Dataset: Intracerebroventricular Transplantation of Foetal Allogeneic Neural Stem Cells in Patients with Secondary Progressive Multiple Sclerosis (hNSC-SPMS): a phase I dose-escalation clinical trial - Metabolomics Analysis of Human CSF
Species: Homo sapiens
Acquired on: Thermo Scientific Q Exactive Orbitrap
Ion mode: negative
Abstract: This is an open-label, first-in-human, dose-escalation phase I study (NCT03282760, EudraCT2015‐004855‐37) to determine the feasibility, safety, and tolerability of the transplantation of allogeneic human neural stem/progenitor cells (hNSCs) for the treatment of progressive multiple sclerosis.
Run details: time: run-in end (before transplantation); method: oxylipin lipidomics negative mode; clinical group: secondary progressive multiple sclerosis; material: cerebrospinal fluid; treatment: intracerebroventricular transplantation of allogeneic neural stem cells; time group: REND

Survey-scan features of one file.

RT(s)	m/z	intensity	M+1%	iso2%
44	532.719	5.7e5	-	-
44	101.023	5.6e5	-	-
44	470.766	4.7e5	-	-
44	209.066	4.6e5	-	-
44	354.849	4.1e5	-	-
44	414.805	4.1e5	-	-
44	238.931	3.9e5	-	-
44	243.062	3.9e5	-	-
44	646.639	3.8e5	-	-
44	528.725	3.8e5	-	-
44	412.808	3.6e5	-	-
44	586.683	3.3e5	-	-
44	598.710	3.3e5	-	-
44	145.061	3.0e6	6	-
44	296.890	8.7e5	-	-
44	298.887	5.9e5	-	-
44	161.045	1.4e6	6	-
44	197.022	4.9e5	-	-
45	127.050	3.8e5	-	-
47	252.901	4.0e5	25	86
48	134.893	8.7e5	-	-
48	130.888	4.9e6	11	43
48	128.891	4.2e6	13	-
48	146.866	9.4e5	-	-
48	163.839	7.3e5	-	-
48	165.836	6.8e5	-	-
48	153.868	4.1e5	-	-
48	304.765	3.7e5	14	80
48	246.806	3.4e5	12	73
49	160.841	3.2e6	-	-
49	162.838	2.9e6	-	-
49	144.869	8.7e5	-	-
49	162.841	4.5e5	-	-
49	262.784	4.1e5	-	-
49	164.838	3.9e5	-	-
49	164.835	8.7e5	-	-
49	197.807	1.3e7	2	48
49	195.810	1.1e7	2	-
49	201.801	1.4e6	-	-
49	193.815	6.1e5	-	-
49	205.839	4.4e5	-	-
50	207.836	4.2e5	-	-
50	179.841	3.4e5	-	-
50	125.872	9.5e5	-	-
50	177.844	3.3e5	-	-
50	127.869	6.1e5	-	-
53	231.968	7.0e5	-	-
53	151.025	6.3e5	-	-
53	213.889	3.2e5	-	-
53	201.038	4.3e6	6	-
53	191.019	3.0e6	6	1
53	103.039	2.4e6	5	-
53	164.071	1.5e6	9	-
53	215.053	1.2e6	7	-
53	128.034	1.1e6	-	-
53	203.082	8.2e5	11	-
53	189.040	5.4e5	9	-
53	382.101	5.2e5	17	-
53	355.945	4.7e5	11	-
53	285.073	4.4e5	-	-
53	130.086	3.9e5	-	-
53	303.084	3.9e5	-	-
53	365.136	3.5e5	-	-
53	180.066	3.2e5	-	-
53	243.062	3.2e5	-	-
54	146.982	2.6e6	3	30
54	279.908	7.0e5	7	32
54	157.011	6.1e5	-	-
54	179.057	5.0e5	-	-
54	160.998	4.4e5	-	-
54	270.961	4.0e5	8	-
55	115.039	1.4e6	6	-
56	106.040	1.5e6	5	-
56	109.039	5.6e5	-	-
56	130.040	3.3e5	-	-
57	148.051	3.3e5	-	-
61	289.937	5.1e5	9	-
66	117.055	1.8e6	5	-
74	129.055	1.2e6	7	-
85	113.071	3.3e5	-	-
91	213.025	3.2e5	-	-
112	178.098	5.1e5	9	-
112	120.056	3.4e5	8	6
114	117.927	3.1e5	9	-
115	116.927	2.5e6	-	-
130	384.001	1.8e6	25	14
130	409.980	7.7e5	19	6
131	309.964	4.7e5	-	-
135	223.028	2.1e7	-	-
135	224.027	2.8e6	10	7
135	225.025	2.2e6	2	3
135	225.007	1.3e6	-	-
136	241.039	1.3e6	-	-
140	261.098	6.7e6	8	7
140	307.104	8.8e5	10	6
140	262.099	5.3e5	17	9
140	299.027	3.8e5	-	-
144	421.187	1.7e6	24	4
146	223.028	2.0e7	-	-
146	224.027	2.6e6	10	6
146	225.025	2.1e6	2	3
146	225.007	1.3e6	-	-
146	241.039	1.1e6	-	-
146	299.027	5.7e5	-	-
152	299.027	6.1e5	-	-
159	241.039	1.9e6	-	-
159	150.988	6.2e5	-	-
159	287.045	3.2e5	-	-
169	242.176	7.8e5	12	-
171	299.027	8.9e5	-	-
183	213.149	3.9e5	14	-
186	297.047	2.2e6	-	-
186	298.046	4.2e5	-	-
186	299.044	3.2e5	-	-
188	403.189	5.9e6	21	3
188	471.177	3.7e5	24	5
193	115.919	3.4e5	-	-
197	351.035	5.1e5	17	44
197	297.047	1.2e7	21	14
197	315.058	7.8e5	-	-
197	291.016	4.4e5	-	-
197	317.037	1.4e7	22	13
197	363.043	4.0e6	24	13
197	353.014	1.3e6	20	45
197	226.987	7.4e5	-	-
197	244.997	5.1e5	-	-
197	407.069	3.6e5	23	15
200	374.245	3.9e6	22	3
200	420.251	2.8e6	24	4
200	158.975	7.8e5	-	-
203	461.116	2.5e6	35	-
204	532.038	1.5e6	-	-
204	174.955	9.8e5	9	-
204	534.035	4.3e5	26	-
204	206.996	4.1e5	-	-
204	315.075	3.9e5	-	-
204	373.045	3.8e5	-	-
204	243.035	3.5e5	-	-
204	223.028	6.7e8	-	-
204	239.059	3.1e8	-	-
204	224.028	9.5e7	9	6
204	225.025	7.0e7	2	3
204	240.058	4.1e7	11	7
204	241.056	3.2e7	3	3
204	149.008	2.2e6	-	-
204	299.044	1.2e6	12	-
204	463.113	7.6e5	24	-
204	341.983	6.2e5	-	-
204	297.047	9.7e6	-	-
204	116.927	1.8e6	-	-
204	298.046	1.8e6	9	8
204	222.683	1.4e6	-	-
204	285.065	7.7e5	-	-
204	238.677	6.6e5	-	-
204	315.058	4.3e5	-	-
205	222.679	1.9e6	-	-
205	283.086	9.1e5	-	-
205	238.671	8.3e5	-	-
205	329.030	4.0e5	-	-
205	307.035	3.3e5	-	-
205	483.998	6.8e5	-	-
205	533.038	6.3e5	-	-
205	338.984	4.7e5	-	-
206	449.150	2.4e7	20	3
206	517.137	1.6e6	20	-
206	655.159	3.7e5	-	-
206	223.375	2.2e6	14	10
206	239.445	9.8e5	16	11
206	189.007	3.9e5	-	-
207	383.982	3.9e5	-	-
215	479.160	3.4e5	21	-
215	447.134	3.0e6	22	3
215	226.006	3.1e5	10	9
216	225.007	2.3e6	-	-
218	373.045	4.1e5	23	14
219	449.150	1.2e7	22	3
219	517.137	8.0e5	24	4
219	285.065	4.7e5	-	-
221	269.131	1.2e7	15	1
221	337.119	4.9e5	17	-
223	511.234	4.4e5	34	5
223	346.177	4.5e5	18	-
224	459.202	1.9e7	29	5
224	331.053	3.3e6	21	13
224	449.174	2.3e6	27	32
224	299.026	1.7e6	-	-
224	377.058	5.5e5	20	12
224	300.025	3.3e5	-	-
224	225.007	3.8e6	-	-
224	226.006	5.2e5	9	6
224	100.932	4.0e5	-	-
224	227.004	3.8e5	-	-
225	293.176	1.2e6	20	-
225	236.105	3.1e5	12	-
226	705.329	3.1e5	44	12
228	395.244	1.3e6	24	3
231	371.066	1.6e6	28	17
231	285.065	1.4e7	16	10
231	167.019	2.6e6	4	7
231	255.196	5.5e5	17	-
232	194.082	8.7e5	12	-
232	315.058	7.9e5	-	-
234	158.974	1.1e6	4	3
234	489.225	5.5e5	27	4
234	431.184	1.1e8	22	4
234	421.155	9.3e6	21	31
234	475.210	2.2e6	25	5
234	355.168	1.3e6	21	3
234	385.178	1.3e6	22	3
234	430.247	3.7e5	-	-
234	432.114	3.5e5	22	-
235	301.006	1.8e6	-	-
235	373.045	6.8e5	29	17
235	302.005	3.1e5	-	-
235	298.046	3.8e5	-	-
235	371.066	6.2e6	28	17
235	297.047	2.1e6	-	-
235	389.077	4.6e5	28	14
235	425.053	3.7e5	30	45
236	299.026	3.6e6	-	-
236	300.026	7.3e5	-	-
236	301.023	5.0e5	-	-
238	345.032	1.9e6	20	14
241	447.064	3.6e5	39	28
242	313.078	8.0e7	29	14
242	297.047	4.4e7	22	14
242	135.047	7.1e6	4	3
242	137.026	1.9e6	3	3
242	316.074	1.6e6	8	3
242	315.059	1.2e6	-	-
242	300.043	8.3e5	9	4
242	349.055	7.1e5	20	47
242	317.072	5.7e5	8	-
242	359.084	4.0e5	29	17
242	136.047	3.7e5	10	-
246	233.154	4.4e5	17	-
247	299.027	1.4e6	-	-
249	257.176	1.2e6	15	-
249	325.163	3.7e5	17	-
249	429.301	4.7e5	28	-
251	377.004	2.3e6	26	18
251	449.043	9.5e5	34	23
251	444.991	3.5e5	28	18
254	299.026	1.5e6	-	-
254	223.028	1.7e7	-	-
254	224.027	2.4e6	9	6
254	225.025	1.8e6	3	3
255	265.148	3.2e6	12	4
255	315.254	1.5e6	19	3
256	297.153	9.6e5	-	-
257	373.045	2.6e6	29	17
258	431.033	4.5e5	33	18
260	313.079	2.3e7	28	14
260	359.084	4.4e6	23	13
260	316.074	4.8e5	8	-
260	349.055	4.5e5	24	49
260	241.039	3.5e5	-	-
261	391.019	3.8e5	28	17
262	419.302	1.1e6	25	4
262	299.026	8.6e5	-	-
262	417.286	9.5e5	22	-
263	164.818	9.5e5	9	-
264	211.046	8.3e5	-	-
264	371.066	4.1e5	29	-
264	207.087	3.9e5	-	-
264	165.040	3.3e8	4	7
264	149.008	1.8e8	3	7
264	166.039	3.2e7	7	4
264	150.008	1.9e7	5	3
264	209.066	9.2e6	5	7
264	423.074	2.0e6	29	52
264	387.097	1.9e6	26	16
264	167.019	1.5e6	3	8
264	433.102	1.4e6	29	16
264	165.262	1.3e6	5	6
264	164.820	9.5e5	-	-
264	210.066	8.1e5	12	-
264	150.988	5.3e5	-	-
264	118.961	3.5e5	-	-
264	135.047	8.3e5	7	-
264	419.051	6.9e5	29	16
264	169.034	4.5e5	-	-
265	165.261	1.0e6	-	-
265	309.174	4.0e5	15	-
268	112.984	9.3e5	-	-
268	389.076	1.3e8	35	18
268	449.043	1.8e7	37	23
268	425.053	9.6e6	29	49
268	521.083	5.0e6	45	29
268	317.037	3.1e6	-	-
268	299.026	3.0e6	-	-
268	377.004	2.4e6	24	16
268	509.009	1.2e6	40	27
268	423.009	8.8e5	28	-
268	359.084	8.6e5	-	-
268	304.964	8.5e5	-	-
268	743.140	7.1e5	63	52
268	318.036	6.1e5	-	-
268	517.030	6.1e5	41	29
268	319.033	5.1e5	15	-
268	301.023	4.2e5	-	-
268	282.995	4.0e5	14	19
268	232.924	3.5e5	-	-
269	435.082	6.5e7	34	19
269	599.060	9.3e6	50	36
269	671.100	8.2e6	65	45
269	495.049	3.2e6	37	24
269	479.108	2.4e6	33	17
269	393.069	1.5e6	17	3
269	457.064	1.0e6	36	16
269	345.032	1.0e6	-	-
269	439.075	8.2e5	19	-
269	429.046	6.5e5	25	7
269	300.025	6.4e5	8	10
269	585.099	6.1e5	42	27
269	567.088	5.8e5	48	28
269	389.878	5.7e5	35	17
269	581.049	5.5e5	48	32
269	418.958	4.7e5	37	24
269	490.999	4.2e5	47	57
269	453.037	3.8e5	-	-
269	373.045	2.8e6	28	18
269	311.169	2.6e6	18	6
269	493.124	5.7e5	38	17
269	375.024	3.5e5	30	-
270	112.984	7.0e5	-	-
271	419.302	9.9e5	25	5
271	419.051	3.0e6	31	18
272	277.145	4.3e5	18	-
275	417.286	1.4e6	24	-
275	419.302	1.2e6	24	4
277	297.047	4.7e6	-	-
277	298.047	9.6e5	-	-
277	299.044	6.3e5	-	-
278	599.060	1.8e6	51	36
278	509.010	3.4e5	43	26
280	311.202	1.3e6	23	2
284	325.184	2.4e6	-	-
285	293.179	7.0e5	14	4
288	439.069	7.1e5	30	48
288	403.092	1.5e7	34	18
288	449.098	2.9e6	33	18
289	222.683	1.4e6	-	-
289	165.261	8.9e5	-	-
289	326.188	5.5e5	-	-
289	100.932	3.5e5	-	-
289	497.093	4.5e6	37	55
289	223.375	2.9e6	13	9
289	209.067	2.8e6	6	8
289	239.445	2.1e6	12	10
289	285.065	1.3e6	18	7
289	238.677	1.0e6	-	-
289	238.671	7.8e5	-	-
289	421.187	5.7e5	-	-
289	501.088	4.1e5	35	-
290	507.121	7.5e6	40	25
290	222.679	2.0e6	-	-
290	223.379	8.1e5	-	-
290	283.086	7.7e5	-	-
290	164.818	7.4e5	-	-
290	239.442	7.4e5	-	-
290	167.019	5.5e5	-	-
290	223.028	3.9e8	-	-
290	239.059	2.8e8	-	-
290	165.040	1.3e8	4	7
290	149.008	6.0e7	3	6
290	224.027	5.5e7	9	6
290	225.025	4.0e7	2	3
290	240.059	3.9e7	10	6
290	241.056	3.0e7	2	4
290	166.039	1.2e7	7	4
290	150.008	5.8e6	6	4
290	211.046	6.3e5	-	-
290	150.988	3.1e5	-	-
290	499.072	1.4e6	35	49
290	445.084	5.1e5	28	-
291	373.045	1.6e7	27	17
291	463.095	1.5e6	36	33
291	509.100	9.6e5	41	22
291	301.006	8.1e5	21	15
291	419.051	5.7e5	30	-
291	228.966	4.5e5	-	-
291	343.053	4.0e5	28	-
291	441.033	4.5e5	25	18
291	297.047	5.1e6	-	-
291	298.046	8.7e5	-	-
291	299.044	6.5e5	-	-
292	433.103	1.0e6	35	19
293	299.026	4.3e5	-	-
294	447.064	1.4e6	36	24
294	493.069	3.5e5	35	25
297	540.331	4.2e5	26	7
297	373.045	3.8e6	28	16
297	599.060	3.6e5	45	33
298	493.070	6.4e5	35	22
298	567.438	3.8e5	35	8
299	339.200	1.3e6	22	-
299	371.066	1.3e6	27	15
301	433.103	7.9e5	30	17
301	373.045	4.7e6	28	16
